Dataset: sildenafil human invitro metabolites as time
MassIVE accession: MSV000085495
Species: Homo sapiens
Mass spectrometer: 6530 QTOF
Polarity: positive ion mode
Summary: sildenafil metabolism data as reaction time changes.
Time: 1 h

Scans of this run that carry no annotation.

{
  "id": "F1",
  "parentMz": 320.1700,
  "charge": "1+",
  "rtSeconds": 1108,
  "mz": [100.0480,101.0464,215.8516,243.9079,233.0481,130.8864,184.9065,125.0611,197.8499,264.1070],
  "I": [100,33,28,24,20,18,15,13,13,11]
}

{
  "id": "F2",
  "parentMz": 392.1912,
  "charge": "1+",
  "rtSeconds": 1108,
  "mz": [136.0607,115.0044,100.0463,149.1172,155.9933,198.8896,158.0550,232.8664,245.8341,211.9451],
  "I": [100,51,36,28,26,25,20,18,17,16]
}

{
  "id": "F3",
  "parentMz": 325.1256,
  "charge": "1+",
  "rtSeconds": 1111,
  "mz": [202.9036,172.8533,122.0231,148.9634,147.0796,146.9174,197.1140,214.0522,220.9284,194.8507],
  "I": [100,53,30,29,28,22,19,19,16,16]
}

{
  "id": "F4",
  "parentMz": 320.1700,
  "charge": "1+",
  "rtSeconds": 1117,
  "mz": [100.0472,122.9433,118.9160,174.8767,186.9075,124.9897,136.0480,125.9066,114.9223,202.9017],
  "I": [100,35,20,19,14,13,13,12,9,9]
}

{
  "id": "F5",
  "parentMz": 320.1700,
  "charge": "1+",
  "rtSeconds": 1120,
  "mz": [100.0456,132.8786,111.8863,134.8907,202.9335,199.0767,176.0176,149.0571,212.9094,178.0227],
  "I": [100,12,11,11,10,8,6,4,4,4]
}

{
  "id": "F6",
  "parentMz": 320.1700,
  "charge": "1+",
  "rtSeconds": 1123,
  "mz": [202.9061,127.0440,100.0466,142.9453,241.0737,129.0688,125.0605,132.8975,168.9022,159.9138],
  "I": [100,90,79,69,64,52,32,32,26,21]
}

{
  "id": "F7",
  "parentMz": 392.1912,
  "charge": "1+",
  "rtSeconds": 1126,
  "mz": [100.0434,136.0628,119.0362,214.0763,189.0354,230.1137,288.8454,101.0498,274.8327,302.0475],
  "I": [100,79,64,36,34,32,32,28,24,24]
}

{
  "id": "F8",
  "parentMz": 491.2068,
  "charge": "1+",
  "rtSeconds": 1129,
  "mz": [312.1580,404.1383,283.1195,311.1531,313.1586,377.1281,284.1227,100.0958,405.1429,326.1709],
  "I": [100,53,45,27,19,16,16,14,14,7]
}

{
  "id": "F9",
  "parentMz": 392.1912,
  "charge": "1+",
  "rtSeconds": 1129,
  "mz": [100.0472,136.0590,119.0810,110.9735,123.0498,227.0578,207.1224,140.9213,238.1613,186.9438],
  "I": [100,88,71,53,48,46,37,36,33,28]
}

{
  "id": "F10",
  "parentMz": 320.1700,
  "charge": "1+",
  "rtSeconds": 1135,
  "mz": [100.0484,101.0347,102.0624,146.9421,202.9047,226.8905,120.9549,159.8908,186.9736,144.9187],
  "I": [100,51,47,34,25,24,23,21,20,11]
}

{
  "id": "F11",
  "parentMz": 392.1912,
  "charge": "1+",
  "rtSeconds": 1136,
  "mz": [100.0458,136.0603,135.0399,226.9106,249.8753,228.8827,232.8648,282.8569,190.9460,136.9881],
  "I": [100,43,42,41,39,38,36,35,27,25]
}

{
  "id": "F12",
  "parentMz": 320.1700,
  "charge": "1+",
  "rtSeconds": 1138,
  "mz": [100.0474,202.9033,101.0567,154.9084,140.9102,121.0272,125.0581,159.9467,146.9312,220.9208],
  "I": [100,44,34,34,33,30,30,21,20,19]
}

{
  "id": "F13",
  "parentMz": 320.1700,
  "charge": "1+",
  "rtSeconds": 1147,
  "mz": [100.0461,108.9600,109.0268,202.9083,184.8936,174.9659,143.9480,240.8465,104.9132,161.8854],
  "I": [100,80,80,72,54,51,46,44,42,39]
}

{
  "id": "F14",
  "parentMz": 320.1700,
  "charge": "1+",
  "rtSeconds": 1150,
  "mz": [100.0487,202.9093,131.0807,123.8895,132.0531,101.0508,222.8928,159.8985,195.9763,162.9081],
  "I": [100,58,34,26,24,18,16,14,14,13]
}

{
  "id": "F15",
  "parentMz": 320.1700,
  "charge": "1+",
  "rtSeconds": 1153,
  "mz": [100.0479,148.9078,142.9414,174.8738,202.9020,105.0650,161.0509,143.0737,148.0753,142.8867],
  "I": [100,21,13,12,11,11,10,9,9,8]
}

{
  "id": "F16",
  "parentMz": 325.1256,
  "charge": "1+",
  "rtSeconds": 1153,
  "mz": [120.9533,227.8592,202.9049,125.9651,219.0647,184.8928,220.9148,152.9012,140.9158,156.9142],
  "I": [100,94,45,36,36,34,22,19,17,12]
}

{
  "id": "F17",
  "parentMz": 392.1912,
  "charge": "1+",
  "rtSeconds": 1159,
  "mz": [100.0437,124.0579,232.0773,125.0606,119.0389,214.8556,173.0396,108.0460,175.0901,150.0623],
  "I": [100,74,65,63,51,45,41,37,33,26]
}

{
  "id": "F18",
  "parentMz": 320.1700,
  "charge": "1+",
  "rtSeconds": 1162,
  "mz": [100.0439,202.9080,118.0844,100.0704,128.0393,131.9239,183.0096,117.0734,220.9199,101.9484],
  "I": [100,46,43,35,32,30,23,21,17,16]
}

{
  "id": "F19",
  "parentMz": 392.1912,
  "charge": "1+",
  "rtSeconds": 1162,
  "mz": [100.0471,136.0636,257.1040,256.8689,274.8328,240.8601,348.2245,172.8921,348.2581,110.9794],
  "I": [100,32,16,14,12,12,12,11,9,7]
}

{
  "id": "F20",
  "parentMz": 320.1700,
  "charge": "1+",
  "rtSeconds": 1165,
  "mz": [100.0441,156.9642,125.0573,101.0447,256.8259,133.1064,128.9430,214.8525,111.8646,141.9170],
  "I": [100,67,60,39,38,35,35,33,32,29]
}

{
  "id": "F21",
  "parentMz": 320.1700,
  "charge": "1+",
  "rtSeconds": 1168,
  "mz": [100.0455,202.9112,101.0584,175.0678,125.0614,167.0061,154.8904,116.9659,136.9198,111.0778],
  "I": [100,15,14,11,9,8,8,7,7,6]
}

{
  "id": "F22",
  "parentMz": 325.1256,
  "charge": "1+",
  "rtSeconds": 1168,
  "mz": [202.9090,160.9034,232.9014,139.0041,187.8746,144.0220,175.0763,140.9546,141.0693,116.9673],
  "I": [100,41,28,24,23,22,19,19,17,15]
}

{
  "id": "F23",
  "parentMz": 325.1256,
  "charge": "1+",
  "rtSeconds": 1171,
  "mz": [202.9048,222.8692,152.9040,100.0450,111.0121,172.9277,192.0723,157.0248,102.0554,122.9350],
  "I": [100,75,69,50,50,30,23,22,22,21]
}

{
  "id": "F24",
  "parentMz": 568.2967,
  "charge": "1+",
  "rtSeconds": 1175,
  "mz": [100.0476,455.1531,491.3257,383.1396,141.0193,363.7608,100.1114,362.0996,312.8153,289.9896],
  "I": [100,17,16,16,12,8,7,7,6,6]
}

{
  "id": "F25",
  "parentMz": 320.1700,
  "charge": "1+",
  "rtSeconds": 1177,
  "mz": [100.0458,101.0449,202.9084,168.9188,234.1136,130.8814,103.9947,169.0898,152.8964,133.9151],
  "I": [100,33,24,19,18,18,16,12,12,11]
}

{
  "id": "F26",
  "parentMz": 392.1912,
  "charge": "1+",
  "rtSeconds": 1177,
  "mz": [100.0477,194.0493,108.0393,198.8807,256.8493,285.7732,253.9838,113.0605,193.1103,136.0572],
  "I": [100,50,42,39,31,27,22,18,16,14]
}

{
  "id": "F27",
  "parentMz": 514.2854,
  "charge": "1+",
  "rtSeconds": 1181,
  "mz": [117.0558,215.1260,129.0954,326.1909,316.9843,401.0150,102.0550,384.7555,260.1486,354.7628],
  "I": [100,61,59,44,25,24,22,22,21,18]
}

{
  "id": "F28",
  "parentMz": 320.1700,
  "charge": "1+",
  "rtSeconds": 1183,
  "mz": [202.9074,125.0635,125.9886,237.8573,155.0091,154.0402,101.0625,100.0502,109.0871,158.9038],
  "I": [100,42,34,29,27,22,21,21,17,13]
}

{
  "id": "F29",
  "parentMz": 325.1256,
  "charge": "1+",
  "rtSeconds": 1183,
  "mz": [202.9075,136.0609,171.8696,188.8939,172.8575,118.0785,172.1599,227.2046,169.0029,206.1156],
  "I": [100,94,67,31,29,25,22,14,14,8]
}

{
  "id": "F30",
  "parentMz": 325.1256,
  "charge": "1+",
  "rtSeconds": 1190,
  "mz": [202.9081,131.0880,140.9554,126.9086,229.8604,220.9129,149.0369,158.9263,190.0799,172.9458],
  "I": [100,77,33,32,28,27,15,14,14,11]
}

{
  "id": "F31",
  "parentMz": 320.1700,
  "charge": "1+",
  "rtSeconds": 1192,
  "mz": [100.0432,186.9337,202.9150,126.0568,204.9334,105.0715,140.9137,134.8921,198.9244,152.8925],
  "I": [100,33,30,24,22,21,18,14,13,12]
}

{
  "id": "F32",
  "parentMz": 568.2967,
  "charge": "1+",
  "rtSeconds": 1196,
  "mz": [100.0445,198.0814,117.0572,347.8441,135.0334,392.8981,488.9279,369.1213,192.1355,311.1473],
  "I": [100,49,49,48,41,36,36,28,23,23]
}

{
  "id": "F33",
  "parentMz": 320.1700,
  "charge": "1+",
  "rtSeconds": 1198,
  "mz": [100.0477,125.9347,117.0611,202.8996,172.8596,144.0937,200.9119,126.0601,150.8374,158.1048],
  "I": [100,28,24,19,15,15,13,12,11,11]
}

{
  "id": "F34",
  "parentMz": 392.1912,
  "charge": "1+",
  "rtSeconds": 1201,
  "mz": [100.0469,272.8377,103.0501,215.8897,218.8593,270.8138,177.1122,236.8517,128.0558,136.0744],
  "I": [100,63,47,39,35,34,30,29,27,24]
}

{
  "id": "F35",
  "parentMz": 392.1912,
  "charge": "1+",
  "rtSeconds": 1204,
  "mz": [100.0494,136.0670,111.9976,255.0262,349.9939,115.0075,269.1494,198.9001,298.7978,220.9240],
  "I": [100,30,29,28,28,25,21,20,18,16]
}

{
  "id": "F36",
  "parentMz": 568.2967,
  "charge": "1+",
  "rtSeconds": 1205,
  "mz": [100.0468,195.1359,249.0392,337.0274,265.1688,411.8673,271.1105,125.0561,126.0695,135.0445],
  "I": [100,33,29,23,21,20,17,13,13,11]
}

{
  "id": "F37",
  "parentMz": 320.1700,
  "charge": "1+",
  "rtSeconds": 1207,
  "mz": [100.0480,126.9613,125.0554,202.9121,155.0265,130.8696,103.9502,156.8942,184.8890,137.0577],
  "I": [100,47,39,34,31,27,22,18,18,17]
}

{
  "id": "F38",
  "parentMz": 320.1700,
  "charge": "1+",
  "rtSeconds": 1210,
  "mz": [100.0447,109.9850,217.9550,128.9322,130.8887,147.0671,202.9106,136.9393,172.1282,152.9030],
  "I": [100,26,19,19,17,17,14,13,13,10]
}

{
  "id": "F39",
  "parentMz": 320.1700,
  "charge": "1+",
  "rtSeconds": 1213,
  "mz": [100.0461,138.9295,204.9054,116.9939,160.8980,120.9940,101.0547,116.8768,137.0781,152.9064],
  "I": [100,65,53,39,31,31,26,22,21,14]
}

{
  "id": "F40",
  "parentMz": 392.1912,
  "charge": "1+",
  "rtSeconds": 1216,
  "mz": [100.0471,262.1104,232.8758,150.0562,101.0415,218.8604,189.0801,136.0655,159.1103,100.0137],
  "I": [100,38,31,29,27,22,22,15,15,12]
}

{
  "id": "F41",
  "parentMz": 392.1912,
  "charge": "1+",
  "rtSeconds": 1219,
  "mz": [136.0579,100.0446,112.9851,156.8949,232.0758,214.0624,134.8910,359.9736,161.1504,285.7805],
  "I": [100,62,54,36,28,27,26,26,23,23]
}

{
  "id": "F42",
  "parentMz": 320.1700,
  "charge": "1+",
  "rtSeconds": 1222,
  "mz": [100.0434,102.0620,266.1230,121.9613,184.9007,136.0775,121.0678,202.9031,298.1579,146.9379],
  "I": [100,58,47,40,38,30,26,26,13,13]
}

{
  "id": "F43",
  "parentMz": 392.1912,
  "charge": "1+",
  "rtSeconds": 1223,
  "mz": [100.0474,150.0606,231.8620,285.1835,270.9726,323.0471,123.0662,271.0132,168.0049,172.1267],
  "I": [100,34,31,26,26,22,21,20,20,20]
}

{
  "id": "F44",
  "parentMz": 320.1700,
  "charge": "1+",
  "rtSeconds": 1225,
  "mz": [100.0420,189.0591,202.9052,172.9383,154.9044,133.0970,170.9230,164.1647,265.8337,126.0725],
  "I": [100,84,63,59,36,35,31,31,30,30]
}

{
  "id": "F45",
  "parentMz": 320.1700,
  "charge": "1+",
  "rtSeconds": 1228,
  "mz": [100.0458,202.9057,125.0554,116.8796,171.0606,147.8968,172.8622,256.8255,113.0603,101.0469],
  "I": [100,58,20,19,13,12,11,11,9,8]
}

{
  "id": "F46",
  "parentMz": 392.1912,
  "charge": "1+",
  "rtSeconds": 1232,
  "mz": [100.0457,136.0590,299.1098,256.0880,120.9537,253.0652,196.0573,227.0889,200.8843,255.8107],
  "I": [100,56,46,42,34,33,28,25,25,23]
}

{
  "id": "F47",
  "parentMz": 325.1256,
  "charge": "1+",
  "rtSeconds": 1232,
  "mz": [189.9392,200.9209,152.9075,222.8908,136.9214,202.9023,186.9094,141.0531,220.8850,319.8699],
  "I": [100,75,72,58,46,41,36,35,34,24]
}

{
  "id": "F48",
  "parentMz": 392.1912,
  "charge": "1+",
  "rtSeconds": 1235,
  "mz": [136.0573,227.0902,133.0652,256.1259,218.8745,173.0461,284.0957,299.1165,283.1143,229.0684],
  "I": [100,89,77,54,49,44,38,37,37,34]
}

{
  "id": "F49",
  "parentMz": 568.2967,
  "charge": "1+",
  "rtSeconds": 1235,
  "mz": [100.0471,143.0651,182.9644,225.0686,416.7373,152.1400,243.1349,125.0582,183.0105,215.1265],
  "I": [100,21,17,15,14,13,10,8,7,7]
}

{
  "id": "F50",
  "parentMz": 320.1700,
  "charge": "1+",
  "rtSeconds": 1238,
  "mz": [100.0468,122.9075,156.8883,206.0694,136.0565,113.0584,122.9424,145.0816,100.1222,202.9108],
  "I": [100,34,21,21,19,11,10,10,8,8]
}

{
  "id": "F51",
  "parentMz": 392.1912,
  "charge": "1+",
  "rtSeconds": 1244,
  "mz": [299.1140,256.0987,284.1250,283.1193,255.1128,226.0830,257.0934,166.0976,269.1063,285.1296],
  "I": [100,63,44,44,37,27,22,22,22,20]
}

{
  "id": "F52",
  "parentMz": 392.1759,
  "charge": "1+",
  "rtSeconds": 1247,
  "mz": [256.0965,255.1230,283.1188,299.1151,284.1281,254.0816,335.0715,136.0533,225.0806,166.0977],
  "I": [100,85,77,70,48,44,37,37,35,23]
}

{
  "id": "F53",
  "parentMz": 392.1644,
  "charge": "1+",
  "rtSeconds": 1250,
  "mz": [299.1129,283.1180,166.0944,255.1204,256.0928,284.1266,254.0827,335.0655,285.1250,136.0486],
  "I": [100,58,56,49,46,42,39,37,27,24]
}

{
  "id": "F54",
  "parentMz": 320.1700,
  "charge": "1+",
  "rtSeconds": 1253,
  "mz": [100.0504,131.0861,164.1100,218.1008,113.0654,204.9211,145.0626,220.9190,147.9662,171.0775],
  "I": [100,34,17,16,12,12,11,11,10,9]
}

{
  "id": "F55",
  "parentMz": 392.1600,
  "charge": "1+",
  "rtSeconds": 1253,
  "mz": [255.1225,299.1119,283.1158,256.0976,284.1243,136.0506,269.1047,335.0690,364.1015,166.0964],
  "I": [100,86,63,58,48,37,34,29,27,25]
}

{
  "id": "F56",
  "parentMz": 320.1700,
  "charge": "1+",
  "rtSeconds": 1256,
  "mz": [100.0476,202.9066,181.0998,114.9378,189.1063,108.9591,168.8984,111.0460,274.3117,110.1077],
  "I": [100,44,27,26,25,21,20,16,10,10]
}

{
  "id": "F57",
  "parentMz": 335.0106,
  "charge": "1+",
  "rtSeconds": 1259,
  "mz": [117.0680,129.0598,215.0450,188.9006,111.0478,137.0524,195.1321,106.0692,119.0490,134.8889],
  "I": [100,67,40,39,18,18,11,10,9,9]
}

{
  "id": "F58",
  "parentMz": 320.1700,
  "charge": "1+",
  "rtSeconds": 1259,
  "mz": [100.0460,117.0725,198.0826,105.0715,121.0304,251.1418,125.0557,272.0337,159.1196,195.8421],
  "I": [100,36,28,20,15,12,9,7,6,5]
}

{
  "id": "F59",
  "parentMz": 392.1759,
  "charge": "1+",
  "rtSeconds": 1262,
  "mz": [115.9582,299.1120,283.1147,166.0961,256.1087,255.1146,284.1246,136.0485,254.0818,320.1104],
  "I": [100,81,66,57,46,37,29,29,27,25]
}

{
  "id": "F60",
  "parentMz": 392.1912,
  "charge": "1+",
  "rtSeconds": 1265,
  "mz": [256.0980,255.1249,299.1193,283.1258,173.0321,269.1033,253.0667,136.0654,100.0510,225.0672],
  "I": [100,94,78,73,71,65,53,53,52,51]
}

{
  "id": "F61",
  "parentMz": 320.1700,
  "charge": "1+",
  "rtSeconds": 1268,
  "mz": [100.0471,101.0493,123.0792,171.0615,244.8760,202.9030,122.9408,125.0226,130.0709,188.1120],
  "I": [100,38,33,27,22,20,15,11,10,8]
}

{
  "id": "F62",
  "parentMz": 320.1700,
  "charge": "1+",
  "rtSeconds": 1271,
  "mz": [100.0486,152.9032,129.0676,147.0711,202.9057,125.0551,101.0493,178.0745,274.8390,229.0258],
  "I": [100,56,31,20,20,15,15,15,13,11]
}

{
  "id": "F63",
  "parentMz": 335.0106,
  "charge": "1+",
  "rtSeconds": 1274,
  "mz": [214.8606,100.0425,231.8524,119.0889,240.8512,168.8990,200.9166,159.0781,228.1225,202.8251],
  "I": [100,69,44,36,35,30,26,24,24,23]
}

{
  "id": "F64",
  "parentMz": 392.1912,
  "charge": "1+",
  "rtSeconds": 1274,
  "mz": [299.1200,100.0474,284.1198,220.9179,137.0811,232.8601,269.1026,362.0933,136.9212,228.1030],
  "I": [100,84,51,47,39,35,33,30,29,29]
}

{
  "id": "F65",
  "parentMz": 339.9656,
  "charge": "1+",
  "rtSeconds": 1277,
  "mz": [155.0877,220.9205,197.1272,192.0185,244.8876,253.1152,178.9078,207.1129,202.9026,231.8524],
  "I": [100,70,68,49,36,33,27,22,21,16]
}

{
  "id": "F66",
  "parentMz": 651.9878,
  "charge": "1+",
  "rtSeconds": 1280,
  "mz": [158.0853,261.0765,490.7839,171.0965,222.9203,297.1185,276.8932,178.8308,273.9045,204.0194],
  "I": [100,45,41,40,19,17,15,15,14,13]
}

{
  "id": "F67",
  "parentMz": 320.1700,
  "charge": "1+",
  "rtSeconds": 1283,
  "mz": [100.0433,112.9605,129.9654,188.9236,182.9069,107.0460,148.0787,185.0632,130.0768,153.9079],
  "I": [100,29,29,21,15,15,14,14,14,14]
}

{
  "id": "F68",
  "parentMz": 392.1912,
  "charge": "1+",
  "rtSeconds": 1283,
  "mz": [100.0463,125.0952,198.0583,137.0915,202.9079,101.0480,253.0460,298.9222,140.9949,215.0841],
  "I": [100,89,68,49,48,42,41,40,38,34]
}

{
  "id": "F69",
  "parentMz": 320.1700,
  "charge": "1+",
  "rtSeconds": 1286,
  "mz": [100.0478,184.0760,145.0707,101.0468,113.0567,126.0581,188.8706,192.0488,224.8496,202.9026],
  "I": [100,42,36,30,30,28,20,20,16,13]
}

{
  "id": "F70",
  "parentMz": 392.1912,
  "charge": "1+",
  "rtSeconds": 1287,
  "mz": [100.0474,122.1080,244.1233,136.0592,238.8622,198.0627,182.8785,215.8704,243.0421,242.8754],
  "I": [100,73,43,38,28,27,26,23,23,22]
}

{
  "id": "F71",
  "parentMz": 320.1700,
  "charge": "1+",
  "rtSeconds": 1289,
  "mz": [100.0466,202.9133,152.8995,183.0522,130.0636,203.8486,120.9496,259.8181,251.1505,202.9638],
  "I": [100,24,16,15,13,9,6,5,5,4]
}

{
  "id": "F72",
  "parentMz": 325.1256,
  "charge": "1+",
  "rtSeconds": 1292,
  "mz": [202.9030,107.0853,220.9106,184.9282,180.0532,100.9937,189.9917,147.9090,152.9138,172.8498],
  "I": [100,74,53,46,31,29,17,16,15,13]
}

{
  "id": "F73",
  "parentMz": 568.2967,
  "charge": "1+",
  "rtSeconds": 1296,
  "mz": [100.0490,176.1187,101.0490,119.0622,172.9400,413.8698,161.0482,189.1173,450.7248,315.1497],
  "I": [100,67,36,22,21,20,17,16,16,15]
}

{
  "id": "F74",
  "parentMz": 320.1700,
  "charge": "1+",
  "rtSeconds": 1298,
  "mz": [100.0458,110.9796,202.0642,121.0944,202.9108,220.9137,152.9013,180.9603,125.0626,212.8560],
  "I": [100,72,48,48,48,48,40,37,26,24]
}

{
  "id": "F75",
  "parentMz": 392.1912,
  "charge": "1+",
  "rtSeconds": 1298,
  "mz": [100.0470,121.0708,109.0573,126.0572,136.0568,238.1149,268.8983,360.8702,136.9280,105.0687],
  "I": [100,43,41,35,35,26,18,16,16,15]
}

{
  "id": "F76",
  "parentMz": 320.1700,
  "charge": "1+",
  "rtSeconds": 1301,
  "mz": [100.0478,202.8965,144.9100,142.9124,128.9423,159.8972,174.8770,111.0446,116.9214,150.9861],
  "I": [100,22,15,14,14,10,10,10,10,9]
}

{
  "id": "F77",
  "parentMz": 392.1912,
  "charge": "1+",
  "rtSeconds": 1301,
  "mz": [100.0453,125.0564,222.0960,147.0769,135.0793,150.1040,192.1030,225.0487,245.0883,187.9253],
  "I": [100,34,34,25,19,18,17,17,15,15]
}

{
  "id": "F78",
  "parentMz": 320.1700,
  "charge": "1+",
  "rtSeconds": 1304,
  "mz": [100.0466,202.9036,182.9116,125.0517,213.8416,199.0289,150.9105,131.0757,117.0044,160.9071],
  "I": [100,86,42,27,26,25,25,20,13,12]
}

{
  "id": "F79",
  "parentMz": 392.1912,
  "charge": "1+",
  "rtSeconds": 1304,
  "mz": [100.0472,147.0790,262.1364,263.1384,186.9169,163.9823,198.8855,173.0595,190.0379,219.0433],
  "I": [100,92,57,52,28,25,22,21,18,16]
}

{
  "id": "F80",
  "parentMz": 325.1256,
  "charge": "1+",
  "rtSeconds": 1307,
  "mz": [202.9096,214.8512,132.9347,224.1153,246.8731,147.0349,118.9095,256.8421,187.8772,170.1030],
  "I": [100,53,35,34,33,27,24,19,16,13]
}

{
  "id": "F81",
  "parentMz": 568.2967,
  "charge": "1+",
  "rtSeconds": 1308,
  "mz": [101.0481,273.0261,195.0735,225.0762,354.3862,429.7306,189.0858,318.7923,125.0540,338.9009],
  "I": [100,29,27,24,20,18,18,17,16,16]
}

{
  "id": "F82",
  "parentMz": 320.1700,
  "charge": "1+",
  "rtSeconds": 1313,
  "mz": [202.9039,100.0470,220.9135,174.0748,220.0826,172.0662,303.1697,140.9261,173.0938,128.8682],
  "I": [100,69,31,28,28,26,21,17,15,12]
}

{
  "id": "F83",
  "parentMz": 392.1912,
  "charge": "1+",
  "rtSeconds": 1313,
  "mz": [136.0642,100.0457,121.0589,286.8528,102.0494,147.0711,232.8685,185.0907,166.0897,331.0431],
  "I": [100,82,74,66,64,56,56,54,52,50]
}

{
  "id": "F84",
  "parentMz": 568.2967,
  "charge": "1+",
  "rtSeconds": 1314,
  "mz": [100.0447,101.0450,355.1225,133.0851,153.0495,279.0896,390.1147,163.1409,551.2621,193.0467],
  "I": [100,32,25,19,14,13,9,7,7,7]
}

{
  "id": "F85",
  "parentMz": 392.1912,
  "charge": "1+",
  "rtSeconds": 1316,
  "mz": [100.0483,118.9256,136.0583,198.8804,250.9526,258.8254,273.1472,216.8969,237.1115,189.1612],
  "I": [100,71,70,66,44,39,37,34,33,32]
}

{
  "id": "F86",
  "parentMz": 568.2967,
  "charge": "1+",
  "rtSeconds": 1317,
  "mz": [100.0457,101.0596,153.0534,265.1101,138.0990,167.0527,219.0846,469.1833,209.9822,269.9799],
  "I": [100,58,42,25,25,23,17,16,14,13]
}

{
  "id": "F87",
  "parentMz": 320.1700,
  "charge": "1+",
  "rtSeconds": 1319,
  "mz": [100.0497,131.8770,214.8560,197.0821,198.9396,202.9059,137.1060,100.0207,153.0491,105.0697],
  "I": [100,24,14,13,12,9,7,6,6,6]
}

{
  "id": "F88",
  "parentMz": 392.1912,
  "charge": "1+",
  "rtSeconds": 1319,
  "mz": [100.0455,101.0411,119.0837,259.8098,147.0751,283.1218,222.8642,208.9827,137.0621,195.0810],
  "I": [100,58,33,27,25,23,23,22,22,20]
}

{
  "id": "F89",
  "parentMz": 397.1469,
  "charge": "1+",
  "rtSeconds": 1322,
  "mz": [117.0516,178.0486,165.0699,262.8891,133.0616,326.1227,119.0328,156.0507,177.8583,187.0172],
  "I": [100,57,44,33,32,32,29,19,18,18]
}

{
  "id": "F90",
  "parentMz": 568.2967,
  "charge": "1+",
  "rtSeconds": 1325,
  "mz": [100.0444,470.7273,350.1603,136.0553,217.0859,418.1344,129.0967,347.1822,222.0774,523.1317],
  "I": [100,45,43,33,30,23,23,23,20,16]
}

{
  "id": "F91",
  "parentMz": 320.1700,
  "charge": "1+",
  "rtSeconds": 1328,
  "mz": [100.0478,124.9416,274.8333,181.0343,178.8771,140.9553,125.0575,128.9481,143.0817,159.8902],
  "I": [100,59,46,43,25,20,20,16,16,15]
}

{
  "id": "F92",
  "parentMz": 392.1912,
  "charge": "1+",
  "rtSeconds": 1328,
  "mz": [100.0500,137.0601,176.9872,214.0747,136.0633,123.0644,229.0273,282.8600,186.9123,143.0486],
  "I": [100,41,40,38,31,26,26,25,24,20]
}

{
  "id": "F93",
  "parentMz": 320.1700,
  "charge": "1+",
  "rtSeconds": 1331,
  "mz": [100.0467,202.9070,232.8666,121.0301,134.8889,153.0546,147.8584,151.0402,115.0521,100.9881],
  "I": [100,72,25,24,24,24,20,20,19,19]
}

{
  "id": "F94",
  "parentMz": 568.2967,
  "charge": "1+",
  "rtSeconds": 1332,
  "mz": [100.0476,205.0966,251.1297,101.0478,388.7634,420.2224,434.7638,491.8374,334.0857,379.2693],
  "I": [100,34,32,27,23,21,16,16,15,14]
}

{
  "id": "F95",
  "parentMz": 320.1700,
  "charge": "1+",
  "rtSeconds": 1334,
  "mz": [100.0466,216.8612,125.0572,101.0518,181.0599,204.9132,220.9190,202.9122,144.9091,200.8984],
  "I": [100,41,39,32,32,26,25,22,17,16]
}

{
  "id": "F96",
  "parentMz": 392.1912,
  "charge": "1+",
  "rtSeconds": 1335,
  "mz": [100.0447,179.0592,173.0511,134.0540,176.9965,150.0558,202.9424,228.9000,192.8699,166.0720],
  "I": [100,80,62,51,38,36,33,30,26,24]
}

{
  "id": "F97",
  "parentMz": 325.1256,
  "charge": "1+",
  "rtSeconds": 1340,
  "mz": [202.9127,185.1276,184.9015,196.9658,109.0678,220.9213,111.9673,202.9922,164.8685,306.2865],
  "I": [100,43,28,19,9,7,7,7,7,6]
}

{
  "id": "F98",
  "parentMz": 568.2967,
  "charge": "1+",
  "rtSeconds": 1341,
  "mz": [100.0443,285.1277,112.0949,324.1254,144.0702,125.0545,422.2316,215.1023,100.9095,417.0512],
  "I": [100,45,39,27,26,26,23,19,19,18]
}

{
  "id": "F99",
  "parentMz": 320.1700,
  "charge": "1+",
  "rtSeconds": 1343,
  "mz": [100.0459,142.9037,230.8712,138.9949,101.0487,202.9803,153.8945,156.9743,116.9291,140.9143],
  "I": [100,16,11,10,7,6,5,5,5,4]
}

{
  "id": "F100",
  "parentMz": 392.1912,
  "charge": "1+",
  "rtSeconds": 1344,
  "mz": [100.0463,188.9240,128.8896,205.0449,272.8103,242.9106,160.9297,269.0786,101.0516,174.8577],
  "I": [100,60,37,31,20,19,17,16,13,13]
}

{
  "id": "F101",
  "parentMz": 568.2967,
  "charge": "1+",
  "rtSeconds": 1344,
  "mz": [100.0478,429.7408,212.0489,101.0732,302.1099,240.1067,281.1042,212.0944,343.1438,330.1320],
  "I": [100,34,33,18,17,16,15,12,10,8]
}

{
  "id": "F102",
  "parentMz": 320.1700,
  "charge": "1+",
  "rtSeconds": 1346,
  "mz": [100.0481,101.0483,202.9029,140.9525,120.9508,165.9139,146.0962,182.9045,220.9102,153.0502],
  "I": [100,41,38,32,29,26,22,22,18,15]
}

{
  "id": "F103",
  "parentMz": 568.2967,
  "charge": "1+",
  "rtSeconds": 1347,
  "mz": [100.0473,113.0596,204.0545,143.0655,321.8115,390.8452,179.0790,140.0253,287.7856,129.0991],
  "I": [100,15,14,14,12,12,12,9,9,6]
}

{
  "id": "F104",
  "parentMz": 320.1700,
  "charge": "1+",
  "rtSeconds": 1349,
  "mz": [100.0487,197.8508,202.9070,172.9325,145.0151,125.0617,220.9084,130.9112,258.8497,130.9949],
  "I": [100,46,38,27,26,19,16,14,13,12]
}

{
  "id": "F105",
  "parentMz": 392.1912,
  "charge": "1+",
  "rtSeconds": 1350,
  "mz": [100.0462,117.0674,120.0773,195.8615,198.8823,232.8683,149.9817,136.0623,234.8625,158.1167],
  "I": [100,28,21,19,18,18,18,16,13,12]
}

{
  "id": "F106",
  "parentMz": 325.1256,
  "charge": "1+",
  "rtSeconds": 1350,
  "mz": [105.0319,123.0717,134.8940,171.0775,145.1063,231.8669,194.8763,118.0678,197.8946,171.1068],
  "I": [100,77,57,26,24,22,18,14,13,13]
}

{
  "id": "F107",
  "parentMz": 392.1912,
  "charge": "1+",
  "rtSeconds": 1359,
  "mz": [100.0481,101.0173,187.8936,288.7939,151.0327,202.9075,198.8871,136.0619,108.0373,129.0165],
  "I": [100,25,25,23,19,15,14,13,12,9]
}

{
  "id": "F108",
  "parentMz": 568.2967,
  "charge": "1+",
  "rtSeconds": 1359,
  "mz": [100.0483,108.0407,312.9883,254.9675,220.0638,356.0466,512.7526,330.8721,167.0857,351.0302],
  "I": [100,34,22,13,12,11,10,9,9,9]
}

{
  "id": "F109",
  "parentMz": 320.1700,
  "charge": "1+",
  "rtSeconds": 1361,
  "mz": [100.0457,202.9042,144.9212,125.0602,230.8463,136.9188,241.1218,101.0472,169.0707,111.9177],
  "I": [100,78,75,64,61,53,42,37,26,19]
}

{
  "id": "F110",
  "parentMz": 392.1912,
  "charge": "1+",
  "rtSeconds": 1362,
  "mz": [100.0488,136.0558,151.0583,356.0632,220.9141,100.8927,184.9196,219.0453,233.0558,233.8999],
  "I": [100,60,34,34,27,26,23,23,20,19]
}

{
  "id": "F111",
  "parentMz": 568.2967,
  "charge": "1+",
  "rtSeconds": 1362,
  "mz": [100.0490,219.0775,242.0750,125.0602,199.0408,110.9460,117.0550,467.1854,259.0776,367.1524],
  "I": [100,50,42,34,29,15,15,14,14,13]
}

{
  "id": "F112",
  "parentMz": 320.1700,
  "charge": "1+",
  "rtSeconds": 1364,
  "mz": [100.0476,107.0799,191.8300,132.9192,171.0716,142.9901,178.0546,158.9295,183.0682,220.9131],
  "I": [100,39,35,33,29,23,22,12,12,11]
}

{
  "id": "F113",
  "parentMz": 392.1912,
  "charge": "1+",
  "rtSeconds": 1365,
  "mz": [100.0469,136.0597,344.1939,342.9998,144.9306,217.9026,226.8697,216.0912,114.9197,117.0949],
  "I": [100,94,38,35,35,34,27,21,20,18]
}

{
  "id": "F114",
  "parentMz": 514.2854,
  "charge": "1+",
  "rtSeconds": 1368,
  "mz": [100.0454,453.1451,131.0288,365.7968,377.1188,225.0697,209.0715,294.7834,150.0658,100.1237],
  "I": [100,25,24,21,21,20,19,17,17,14]
}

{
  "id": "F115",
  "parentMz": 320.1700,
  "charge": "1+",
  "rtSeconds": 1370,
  "mz": [100.0452,150.0606,125.0602,164.8773,152.9667,114.9444,119.0434,126.0609,108.0884,202.9041],
  "I": [100,25,21,20,20,18,14,11,11,9]
}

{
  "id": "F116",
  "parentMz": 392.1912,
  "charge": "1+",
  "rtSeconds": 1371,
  "mz": [100.0462,136.0619,159.0202,256.8241,144.8774,216.8963,125.9346,200.9697,111.0451,167.1048],
  "I": [100,33,25,24,22,18,18,17,16,14]
}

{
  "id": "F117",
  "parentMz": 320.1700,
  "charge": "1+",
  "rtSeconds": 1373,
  "mz": [100.0445,237.0286,212.8289,128.9825,202.9045,256.8228,143.0345,190.8529,101.0467,215.0835],
  "I": [100,21,21,20,20,18,16,13,13,10]
}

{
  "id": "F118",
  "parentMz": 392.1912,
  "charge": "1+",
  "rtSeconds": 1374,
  "mz": [100.0462,145.0940,143.0798,136.0568,148.0399,101.0512,220.1263,196.8438,307.8139,134.9883],
  "I": [100,39,33,28,24,21,20,18,17,16]
}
